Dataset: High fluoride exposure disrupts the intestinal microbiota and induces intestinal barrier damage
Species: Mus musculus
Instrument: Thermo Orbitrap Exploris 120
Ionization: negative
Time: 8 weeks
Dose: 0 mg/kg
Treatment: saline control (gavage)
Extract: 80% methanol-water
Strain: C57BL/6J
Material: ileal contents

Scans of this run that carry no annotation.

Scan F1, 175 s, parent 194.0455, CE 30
Peak m/z	intensity
70.9076	8
74.0246	17
93.0344	55
100.0038	100
129.8643	9
150.0556	15
158.8463	26
194.0454	17

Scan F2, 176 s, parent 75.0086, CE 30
Peak m/z	intensity
72.9930	1
75.0086	100

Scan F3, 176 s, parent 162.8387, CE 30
Peak m/z	intensity
44.9982	1
59.0137	1
79.9573	1
80.9650	1
91.0553	1
119.0503	1
162.8387	100

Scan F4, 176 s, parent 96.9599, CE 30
Peak m/z	intensity
78.9589	4
96.9599	100

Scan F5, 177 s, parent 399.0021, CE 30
Peak m/z	intensity
80.9650	73
126.1178	17
165.1592	18
171.0063	21
255.0271	20
257.0458	18
273.0390	81
295.1958	15
301.0340	100
356.1925	15
399.0000	51

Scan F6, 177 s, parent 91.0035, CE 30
Peak m/z	intensity
44.9981	100

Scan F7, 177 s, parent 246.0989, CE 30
Peak m/z	intensity
79.9490	4
80.9652	8
123.0449	100
167.0352	19
203.0016	28

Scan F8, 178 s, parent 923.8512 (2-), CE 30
Peak m/z	intensity
179.0558	26
323.0977	24
525.2301	8
545.1717	9
595.2835	9
625.2935	89
626.2965	20
669.3195	100
670.3228	25
869.2758	24
910.3036	12
1012.3335	14
1072.3551	46
1073.3575	17

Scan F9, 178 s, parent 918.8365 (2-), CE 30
Peak m/z	intensity
179.0566	14
323.0983	18
595.2837	8
625.2947	57
626.2968	15
639.3105	11
669.3195	100
670.3221	22
869.2704	17
1072.3523	29
1073.3682	16
1758.6757	10
1802.6989	93
1803.6890	59

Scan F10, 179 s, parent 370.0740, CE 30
Peak m/z	intensity
112.9371	25
120.0127	10
212.1403	99
244.1132	51
256.1297	49
288.0992	16
290.1176	100
299.7697	7
311.6684	9
370.0734	69

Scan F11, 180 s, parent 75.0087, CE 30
Peak m/z	intensity
72.9930	2
75.0086	100

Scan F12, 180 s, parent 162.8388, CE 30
Peak m/z	intensity
59.0137	1
79.9573	1
91.0553	1
119.0503	1
134.0242	1
162.8387	100

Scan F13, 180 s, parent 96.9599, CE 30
Peak m/z	intensity
78.9589	4
96.9599	100

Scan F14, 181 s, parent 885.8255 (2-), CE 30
Peak m/z	intensity
210.0773	25
236.0677	17
253.0944	48
265.0959	13
290.0877	70
627.2262	100
628.2267	20
859.3013	14
867.8161	17
868.3145	14
918.3208	14
1061.3805	26
1241.4362	99
1242.4340	48

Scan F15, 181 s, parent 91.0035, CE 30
Peak m/z	intensity
44.9981	100

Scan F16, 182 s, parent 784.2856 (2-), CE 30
Peak m/z	intensity
210.0774	25
253.0954	38
290.0876	92
310.1038	39
411.2728	18
424.1459	100
696.2973	29
740.3209	35
757.7617	23
766.4170	61
858.3008	26
1038.3596	41
1039.3608	18
1226.4445	19

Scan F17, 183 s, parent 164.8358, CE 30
Peak m/z	intensity
96.9596	2
121.0290	4
147.0452	11
164.8358	100

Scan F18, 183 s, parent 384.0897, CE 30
Peak m/z	intensity
80.9652	31
112.9369	33
120.0122	44
137.0244	41
167.0351	40
181.0975	19
212.1402	22
224.1392	17
246.9923	49
258.1270	31
270.1464	50
302.1180	89
304.1319	65
384.0888	100

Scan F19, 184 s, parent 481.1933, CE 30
Peak m/z	intensity
55.9440	3
113.0360	5
141.0683	3
147.0445	5
164.0713	100
181.0610	3
196.0722	4
217.0968	7
223.8781	3
261.0878	23
291.0157	3
344.1248	3
361.1506	19
481.1913	4

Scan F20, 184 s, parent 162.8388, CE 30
Peak m/z	intensity
59.0137	3
79.9574	4
91.0553	5
106.0300	5
119.0500	3
134.0244	6
162.8389	100

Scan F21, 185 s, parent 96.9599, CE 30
Peak m/z	intensity
78.9591	4
96.9600	100

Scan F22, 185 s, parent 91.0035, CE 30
Peak m/z	intensity
44.9982	100

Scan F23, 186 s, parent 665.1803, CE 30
Peak m/z	intensity
203.0821	4
213.0116	2
259.0168	3
275.0115	2
284.0121	2
287.0354	1
330.0174	15
331.0231	1
332.0332	3
348.0276	3
388.0749	1
431.0566	1
461.0899	100
462.0932	6

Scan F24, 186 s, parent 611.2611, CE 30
Peak m/z	intensity
77.3703	2
203.0824	100
204.0865	4
234.3769	2
407.2778	21

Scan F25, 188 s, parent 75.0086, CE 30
Peak m/z	intensity
72.9931	1
75.0086	100

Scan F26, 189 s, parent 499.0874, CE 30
Peak m/z	intensity
96.9598	6
120.0121	21
176.1077	13
198.9445	5
236.1114	12
251.9515	5
253.9492	6
298.1112	100
323.1154	5
332.0989	22
380.0824	11
412.0555	65
419.1303	52
499.0868	83

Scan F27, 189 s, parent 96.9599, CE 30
Peak m/z	intensity
78.9590	4
96.9599	100

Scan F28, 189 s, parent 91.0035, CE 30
Peak m/z	intensity
44.9981	100

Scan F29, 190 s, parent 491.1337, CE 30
Peak m/z	intensity
61.9882	1
151.0398	9
230.9964	100
231.9994	1
433.2623	2

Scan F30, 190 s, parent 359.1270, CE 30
Peak m/z	intensity
74.0246	43
98.9557	3
120.0122	24
183.9704	4
199.9640	2
220.0977	8
238.0633	2
238.1079	87
254.0853	12
269.0557	5
272.0958	13
313.0486	100
314.0515	4
359.1266	15

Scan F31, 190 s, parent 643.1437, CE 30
Peak m/z	intensity
113.0238	2
128.0345	1
163.0037	4
175.0034	2
193.0128	2
230.9973	3
285.0399	100
286.0429	4
301.1158	2
303.0504	35
366.8232	1
383.0060	88
383.1035	2
384.0108	3

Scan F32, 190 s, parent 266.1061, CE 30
Peak m/z	intensity
53.0787	1
266.1063	100

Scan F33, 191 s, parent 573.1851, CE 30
Peak m/z	intensity
183.9700	1
268.0508	3
269.0560	2
313.0486	100
314.0512	6

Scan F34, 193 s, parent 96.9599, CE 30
Peak m/z	intensity
78.9589	4
96.9600	100

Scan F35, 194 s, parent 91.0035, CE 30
Peak m/z	intensity
44.9981	100

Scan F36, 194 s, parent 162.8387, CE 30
Peak m/z	intensity
44.0023	1
44.9981	1
59.0136	1
80.9650	3
91.0551	2
102.0000	1
119.0504	2
135.0087	2
162.8389	100

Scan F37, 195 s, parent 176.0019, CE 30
Peak m/z	intensity
79.9571	1
80.9651	10
96.0453	100
176.0020	21

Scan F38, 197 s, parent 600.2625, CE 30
Peak m/z	intensity
227.1398	9
341.1813	6
410.2054	5
428.2143	18
478.1934	66
479.1951	4
490.1932	71
508.2038	100
509.2048	6
552.2416	14
564.2391	7
582.2518	58
583.2530	4
600.2632	16

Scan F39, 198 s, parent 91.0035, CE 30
Peak m/z	intensity
44.9981	100

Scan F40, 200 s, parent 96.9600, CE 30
Peak m/z	intensity
63.9059	1
78.9590	4
79.1096	1
96.9600	100

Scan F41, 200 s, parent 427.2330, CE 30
Peak m/z	intensity
80.9650	69
88.0039	31
124.0075	100
227.9281	57
235.1188	65
257.1290	45
302.1071	44
303.1217	49
334.1325	29
336.7279	27
347.1098	38
363.1615	35
381.1787	40
413.1071	31

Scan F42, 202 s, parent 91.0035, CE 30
Peak m/z	intensity
44.9981	100

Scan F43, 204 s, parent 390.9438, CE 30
Peak m/z	intensity
124.0075	13
125.8731	100
160.8418	99
183.8786	10
196.8858	6
216.0888	17
217.9806	8
231.0114	8
238.9330	17
244.0838	18
252.9491	17
275.0013	78
318.9908	32
354.9669	11

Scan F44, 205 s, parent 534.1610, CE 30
Peak m/z	intensity
74.0245	4
111.0816	2
163.0033	2
175.0028	2
212.0932	3
230.1029	100
231.1072	1
285.0398	16

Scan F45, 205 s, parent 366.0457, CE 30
Peak m/z	intensity
61.9882	100
163.0030	3
175.0037	4
285.0400	24

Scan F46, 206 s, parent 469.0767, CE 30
Peak m/z	intensity
80.9651	2
114.0552	1
121.0294	43
165.0190	100
166.0232	1
195.0666	1

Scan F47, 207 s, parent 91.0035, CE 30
Peak m/z	intensity
44.9981	100

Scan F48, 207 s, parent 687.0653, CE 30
Peak m/z	intensity
163.0034	3
193.0140	1
246.9913	12
275.0558	2
285.0398	37
286.0431	2
301.0346	2
303.0503	13
354.1056	2
383.0064	100
384.0089	3

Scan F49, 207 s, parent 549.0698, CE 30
Peak m/z	intensity
80.9650	3
108.0234	2
128.0352	3
165.0555	7
245.0122	100
245.0387	3
246.0144	2
285.0387	3

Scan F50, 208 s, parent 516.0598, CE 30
Peak m/z	intensity
79.9573	2
80.9651	3
212.0019	100
213.0042	1

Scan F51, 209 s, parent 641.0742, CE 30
Peak m/z	intensity
212.0021	3
246.9912	5
285.0399	13
303.0503	6
383.0063	100
384.0098	4
477.2353	2

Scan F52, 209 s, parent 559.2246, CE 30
Peak m/z	intensity
80.9651	3
113.0240	3
128.0351	100
170.0453	3
212.0018	5
239.0669	28
241.1188	26
255.1127	3
281.0791	4
285.0405	3
352.1504	15
370.1602	13
541.2158	7
559.2227	29

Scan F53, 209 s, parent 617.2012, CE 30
Peak m/z	intensity
79.9574	2
80.9650	4
212.0019	100
213.0045	2
285.0387	2
383.0054	7

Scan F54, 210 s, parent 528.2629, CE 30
Peak m/z	intensity
80.9652	1
113.0246	1
212.0028	2
355.9609	1
401.9633	1
528.2626	100

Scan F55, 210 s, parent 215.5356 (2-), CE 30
Peak m/z	intensity
59.0138	8
73.0294	44
74.0247	30
79.9573	8
80.9651	100
81.9530	10
82.9610	15
125.8734	7
133.0488	6
135.0448	12
171.1026	28
215.5358	13
350.1057	90
351.1096	18

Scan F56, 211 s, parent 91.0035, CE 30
Peak m/z	intensity
44.9981	100

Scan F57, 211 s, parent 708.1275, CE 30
Peak m/z	intensity
79.9572	2
80.9650	4
212.0017	100
213.0048	2
348.0859	2

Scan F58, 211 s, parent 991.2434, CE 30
Peak m/z	intensity
128.0350	1
143.0458	4
160.0070	4
177.0337	1
227.0667	2
239.0671	2
296.0881	12
314.0985	15
330.0757	6
348.0856	100
349.0890	2

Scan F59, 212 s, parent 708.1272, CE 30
Peak m/z	intensity
79.9572	3
80.9650	6
82.9609	1
132.0452	1
212.0019	100
213.0050	29
213.9639	5
213.9974	39
348.0859	2
349.0893	1
350.0837	1

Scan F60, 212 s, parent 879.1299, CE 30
Peak m/z	intensity
163.0032	3
177.0550	2
246.9913	11
255.1136	11
256.1163	5
275.0545	2
285.0398	41
286.0433	2
301.0359	2
303.0502	13
303.0874	2
383.0021	100
383.1298	2
384.0077	4

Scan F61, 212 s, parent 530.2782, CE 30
Peak m/z	intensity
58.9209	4
212.0026	2
530.2775	100

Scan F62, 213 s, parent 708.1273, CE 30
Peak m/z	intensity
79.9573	2
80.9650	7
82.9609	1
132.0453	2
207.0662	1
212.0020	100
213.0051	28
213.9636	9
213.9988	36
215.0014	1
348.0863	2
349.0888	1
350.0863	1

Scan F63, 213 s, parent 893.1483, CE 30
Peak m/z	intensity
261.0068	6
289.0710	1
299.0553	3
317.0657	24
397.0218	100
398.0251	3

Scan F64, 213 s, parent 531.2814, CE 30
Peak m/z	intensity
58.9207	1
59.0324	4
80.9650	1
159.0444	1
212.0023	2
531.2811	100

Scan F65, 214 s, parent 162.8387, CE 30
Peak m/z	intensity
44.9981	1
59.0139	1
74.0327	1
79.9574	1
91.0552	2
119.0502	1
135.0087	2
162.8388	100

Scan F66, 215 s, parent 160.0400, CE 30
Peak m/z	intensity
160.0053	1
160.0120	1
160.0400	100
160.0678	1
160.0748	1

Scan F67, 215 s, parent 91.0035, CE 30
Peak m/z	intensity
44.9981	100

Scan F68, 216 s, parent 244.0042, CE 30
Peak m/z	intensity
74.0246	6
79.9572	45
80.9651	36
124.0070	2
125.0968	4
163.1119	5
164.0473	4
164.1157	4
181.1237	5
182.1265	2
204.0258	100
225.1130	5
226.1143	5
244.0039	34

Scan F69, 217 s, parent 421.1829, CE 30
Peak m/z	intensity
80.9650	2
124.0070	2
128.0351	4
241.1192	2
269.1516	5
311.1974	8
312.2057	4
315.1346	5
315.1767	13
357.1843	100
358.1850	2
379.1739	4
406.1588	11
421.1824	30

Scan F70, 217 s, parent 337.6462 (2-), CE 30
Peak m/z	intensity
75.0086	17
79.9573	2
80.9652	4
85.0294	12
113.0244	10
157.0140	2
239.0708	3
257.0814	2
301.9646	4
337.6461	100
500.2678	48
501.2720	10
600.2828	16
601.2845	4

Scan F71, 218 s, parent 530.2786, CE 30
Peak m/z	intensity
58.9208	4
530.2766	100

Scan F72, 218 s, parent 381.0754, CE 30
Peak m/z	intensity
79.9572	32
80.9651	15
163.0030	5
241.0937	3
246.9909	4
254.1381	4
255.1134	42
256.1165	100
258.1320	5
285.0397	42
302.0389	8
302.1191	4
303.0504	6
307.9919	4

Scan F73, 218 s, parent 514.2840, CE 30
Peak m/z	intensity
514.0804	1
514.2816	100
514.4429	1
514.4839	1

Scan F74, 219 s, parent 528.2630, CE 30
Peak m/z	intensity
528.0511	1
528.0941	1
528.2612	100
528.4284	1
528.4712	1

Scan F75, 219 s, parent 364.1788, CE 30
Peak m/z	intensity
285.1238	2
364.1784	100

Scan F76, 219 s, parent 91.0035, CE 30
Peak m/z	intensity
44.9981	100

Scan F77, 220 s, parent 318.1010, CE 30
Peak m/z	intensity
75.0087	100
76.0119	11
79.9573	24
80.9650	9
85.0295	12
99.0086	31
100.0121	8
113.0242	16
124.0073	98
157.0140	18
162.0227	14
205.0416	20
274.1115	37
300.0910	55

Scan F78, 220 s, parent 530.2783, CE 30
Peak m/z	intensity
59.0324	100
79.9572	9
80.9650	17
91.0118	7
113.0241	20
124.0072	9
133.0621	12
133.0741	16
357.0988	13
386.1720	8

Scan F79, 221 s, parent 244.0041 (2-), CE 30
Peak m/z	intensity
79.9573	42
80.9650	26
164.0477	3
182.5237	4
204.0259	100
204.5278	21
205.0292	3
244.0042	84
284.0832	4
285.0905	7
328.0932	3
408.0529	15
408.1583	15
409.0547	4

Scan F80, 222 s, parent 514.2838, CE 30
Peak m/z	intensity
390.2110	1
514.2826	100

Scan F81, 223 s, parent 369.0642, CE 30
Peak m/z	intensity
79.9572	6
232.9924	1
245.0356	100
259.0601	1
269.0445	1
287.0556	4
289.0641	3
289.1073	10
289.1534	1
369.0631	8

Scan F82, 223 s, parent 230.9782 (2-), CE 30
Peak m/z	intensity
74.0247	2
79.9572	52
80.9651	10
124.0069	2
136.0167	2
157.9314	2
163.0034	24
164.0106	7
190.9998	100
191.5013	15
230.9764	7
245.9835	2
255.1502	2
302.0392	3

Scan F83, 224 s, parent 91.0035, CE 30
Peak m/z	intensity
44.9981	100

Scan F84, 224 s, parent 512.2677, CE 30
Peak m/z	intensity
57.0312	100
80.9650	19
113.0261	13
187.0070	25
337.1148	23
338.1163	33
346.1510	22
347.1529	64
348.1460	16
390.2101	52
427.1112	71
428.1024	18
434.1866	66

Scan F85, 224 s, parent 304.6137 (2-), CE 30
Peak m/z	intensity
79.9573	2
80.9651	5
96.9599	5
124.0072	1
136.0764	1
181.1237	1
223.0438	1
223.1336	2
286.0418	1
304.6136	100
511.2583	1
512.2680	4
513.2682	1
528.2660	1

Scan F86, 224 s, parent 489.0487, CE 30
Peak m/z	intensity
79.9573	1
80.9650	2
100.0040	1
107.0501	3
113.0243	3
187.0065	100
188.0091	2
313.1064	2
402.1437	1
409.0584	3

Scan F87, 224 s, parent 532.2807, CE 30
Peak m/z	intensity
59.0324	1
177.0178	1
187.0065	4
532.2789	100

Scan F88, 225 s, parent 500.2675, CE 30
Peak m/z	intensity
500.0739	1
500.2670	100
500.4215	1
500.4593	1

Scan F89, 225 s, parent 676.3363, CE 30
Peak m/z	intensity
187.0076	1
584.1865	1
676.3352	100

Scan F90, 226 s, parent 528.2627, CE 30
Peak m/z	intensity
527.2559	1
528.0522	1
528.0934	1
528.2617	100
528.4277	1
528.4728	1

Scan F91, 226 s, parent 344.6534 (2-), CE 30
Peak m/z	intensity
75.0087	14
85.0294	10
113.0242	7
127.8701	4
162.0227	4
314.6416	2
335.6485	4
344.6536	100
496.2718	2
514.2834	41
515.2866	11
542.2786	2
614.2988	13
615.3030	4
